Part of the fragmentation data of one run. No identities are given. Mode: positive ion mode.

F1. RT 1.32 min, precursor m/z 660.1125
{86.0967, 7}
{238.0395, 5}
{249.3150, 4}
{256.0493, 4}
{264.0178, 100}
{265.7883, 3}
{282.0283, 86}
{453.0601, 92}
{454.0646, 6}
{471.0725, 4}

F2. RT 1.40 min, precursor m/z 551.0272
{105.1056, 4}
{120.0812, 11}
{238.0384, 6}
{262.8252, 5}
{264.0178, 100}
{282.0278, 100}
{453.0608, 56}

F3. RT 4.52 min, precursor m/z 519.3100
{72.0811, 2}
{86.0961, 3}
{148.0038, 7}
{447.2927, 90}
{448.2960, 8}
{519.3120, 100}

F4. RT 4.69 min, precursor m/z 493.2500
{67.9446, 5}
{86.0968, 7}
{368.1067, 5}
{411.2216, 11}
{429.2316, 27}
{447.2405, 65}
{465.2526, 100}
{466.2564, 6}

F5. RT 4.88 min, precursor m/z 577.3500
{70.0654, 6}
{86.0966, 3}
{87.9890, 2}
{129.1019, 2}
{334.0917, 2}
{505.3347, 80}
{506.3384, 11}
{577.3566, 100}

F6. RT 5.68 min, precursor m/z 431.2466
{174.9901, 7}
{176.9854, 9}
{205.0152, 6}
{373.1649, 9}
{375.1617, 41}
{376.1656, 5}
{389.2093, 13}
{413.2366, 98}
{414.2406, 8}
{431.2475, 100}

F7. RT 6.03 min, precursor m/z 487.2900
{50.0415, 6}
{78.9615, 6}
{104.1070, 31}
{126.0214, 9}
{223.7485, 7}
{255.2958, 7}
{268.7388, 7}
{316.7859, 7}
{429.2384, 9}
{487.2870, 100}

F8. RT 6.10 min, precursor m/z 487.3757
{55.0786, 5}
{86.0962, 7}
{104.1072, 10}
{121.9979, 6}
{169.2004, 5}
{300.8211, 6}
{387.8578, 7}
{429.2345, 6}
{487.3773, 100}

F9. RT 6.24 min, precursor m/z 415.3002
{81.0701, 4}
{93.0700, 3}
{107.0854, 3}
{115.0364, 35}
{119.0855, 81}
{121.1018, 3}
{145.0611, 3}
{161.1324, 3}
{397.3103, 11}
{415.3042, 100}

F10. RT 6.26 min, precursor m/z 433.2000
{58.8886, 6}
{154.9415, 44}
{165.1128, 7}
{172.9521, 85}
{190.9631, 25}
{210.9688, 11}
{271.1982, 8}
{313.8633, 8}
{415.1913, 12}
{433.2036, 100}

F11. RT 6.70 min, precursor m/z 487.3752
{84.0876, 7}
{85.8998, 6}
{98.9839, 7}
{252.2688, 8}
{321.0262, 7}
{337.2713, 13}
{487.3768, 100}

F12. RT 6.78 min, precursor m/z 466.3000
{125.0574, 3}
{193.1202, 3}
{194.1273, 7}
{261.1823, 3}
{293.3033, 4}
{311.3141, 3}
{317.2448, 87}
{318.2495, 7}
{466.3054, 100}

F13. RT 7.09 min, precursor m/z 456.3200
{95.0853, 1}
{98.9836, 1}
{115.0366, 21}
{116.0397, 2}
{155.0111, 2}
{158.0342, 2}
{165.0921, 1}
{321.2765, 47}
{322.2798, 5}
{456.3228, 100}

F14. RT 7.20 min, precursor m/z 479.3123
{86.0966, 12}
{104.1068, 14}
{126.0219, 11}
{169.8172, 6}
{172.0970, 7}
{187.0370, 12}
{308.3298, 9}
{315.2310, 7}
{327.1929, 7}
{479.3148, 100}

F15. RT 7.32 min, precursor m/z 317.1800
{51.0403, 3}
{56.9653, 6}
{90.0554, 3}
{98.9842, 14}
{116.9532, 3}
{127.0379, 3}
{207.0046, 6}
{239.8504, 4}
{306.9194, 3}
{317.1785, 100}

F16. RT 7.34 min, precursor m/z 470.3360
{50.9346, 3}
{55.0588, 4}
{57.9300, 3}
{64.0873, 3}
{89.0598, 5}
{155.0106, 6}
{269.2780, 4}
{321.2764, 67}
{460.6639, 4}
{470.3373, 100}

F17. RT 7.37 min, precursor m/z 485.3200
{80.0754, 4}
{103.9021, 4}
{105.1111, 5}
{129.0564, 5}
{187.0367, 100}
{188.0412, 6}
{288.7750, 5}
{321.2773, 83}
{322.2799, 17}
{485.3221, 54}

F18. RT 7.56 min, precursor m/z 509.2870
{86.0966, 6}
{88.0395, 9}
{104.1071, 41}
{373.2125, 22}
{509.2870, 100}

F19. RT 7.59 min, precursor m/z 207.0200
{113.9638, 4}
{115.9641, 100}
{116.0534, 3}
{116.9719, 8}
{133.9745, 33}
{147.1171, 3}
{165.9909, 3}
{184.0019, 11}

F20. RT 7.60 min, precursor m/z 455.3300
{89.0598, 3}
{115.0366, 41}
{126.9819, 2}
{155.0095, 3}
{169.0268, 2}
{176.1039, 2}
{395.1496, 2}
{410.3079, 2}
{455.3348, 100}

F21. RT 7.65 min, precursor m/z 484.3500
{55.0184, 2}
{89.0596, 4}
{115.0365, 3}
{224.8946, 2}
{293.1545, 2}
{321.2757, 53}
{322.2805, 3}
{344.1053, 2}
{484.3515, 100}

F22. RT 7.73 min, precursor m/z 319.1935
{52.0004, 3}
{56.9651, 14}
{150.9245, 5}
{163.1112, 3}
{189.1879, 3}
{200.1550, 3}
{216.7931, 3}
{221.9082, 3}
{273.1249, 3}
{319.1938, 100}

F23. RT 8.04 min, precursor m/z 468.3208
{89.0597, 3}
{106.9432, 2}
{172.0496, 5}
{187.0363, 10}
{188.0699, 3}
{296.8670, 2}
{316.7240, 2}
{319.2602, 20}
{436.2283, 2}
{468.3203, 100}

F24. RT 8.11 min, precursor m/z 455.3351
{64.9887, 5}
{71.0809, 5}
{115.0365, 49}
{153.9105, 5}
{155.0107, 8}
{173.0210, 30}
{455.3347, 100}

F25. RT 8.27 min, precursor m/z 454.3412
{69.0901, 1}
{107.9516, 1}
{150.9980, 2}
{163.0627, 1}
{172.0497, 14}
{206.7888, 1}
{213.0886, 2}
{235.0667, 1}
{305.2812, 12}
{454.3417, 100}

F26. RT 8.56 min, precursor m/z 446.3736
{69.0700, 6}
{139.0967, 4}
{164.0828, 47}
{165.0910, 100}
{205.1228, 15}
{241.8600, 4}
{370.2535, 5}
{421.8055, 6}
{428.3654, 87}
{429.3682, 6}

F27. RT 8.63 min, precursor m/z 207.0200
{113.9636, 4}
{114.9650, 2}
{115.9640, 100}
{116.0524, 2}
{116.9718, 3}
{133.9748, 36}
{148.0859, 2}
{156.9891, 3}
{165.9909, 9}
{184.0015, 12}

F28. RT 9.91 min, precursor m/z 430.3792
{90.9765, 5}
{91.9266, 4}
{116.1357, 4}
{158.9648, 4}
{159.8100, 4}
{164.0830, 47}
{165.0910, 100}
{190.8148, 4}
{358.8308, 4}
{430.3797, 50}

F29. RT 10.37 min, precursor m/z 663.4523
{57.0704, 7}
{59.0496, 39}
{117.0911, 8}
{327.0777, 23}
{383.1406, 50}
{439.2024, 62}
{495.2650, 100}
{496.2690, 10}
{551.3304, 33}
{607.3962, 7}

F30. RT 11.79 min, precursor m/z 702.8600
{90.9766, 53}
{158.9641, 58}
{226.9514, 100}
{294.9382, 4}
{362.9262, 13}
{430.9139, 2}

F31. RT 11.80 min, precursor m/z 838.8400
{90.9766, 42}
{158.9641, 50}
{226.9515, 100}
{294.9388, 4}
{362.9267, 20}
{430.9135, 8}

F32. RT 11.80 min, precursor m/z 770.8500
{59.0495, 3}
{90.9766, 50}
{158.9640, 57}
{226.9515, 100}
{294.9391, 4}
{362.9266, 16}
{430.9137, 3}

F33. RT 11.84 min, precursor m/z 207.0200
{113.9635, 3}
{115.9640, 100}
{116.9718, 6}
{133.9745, 35}
{156.9906, 4}
{165.9908, 6}
{184.0014, 11}

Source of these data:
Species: Mus musculus
Instrument: Q Exactive
Study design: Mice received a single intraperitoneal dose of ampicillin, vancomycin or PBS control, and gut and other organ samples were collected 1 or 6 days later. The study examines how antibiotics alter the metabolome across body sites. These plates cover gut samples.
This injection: extract: methanol-water (1:1); method: reverse phase C18, positive ESI, Q Exactive; material: caecum
Study: ABX 3D Mouse Plates 1-16
Keywords: 3DMouse
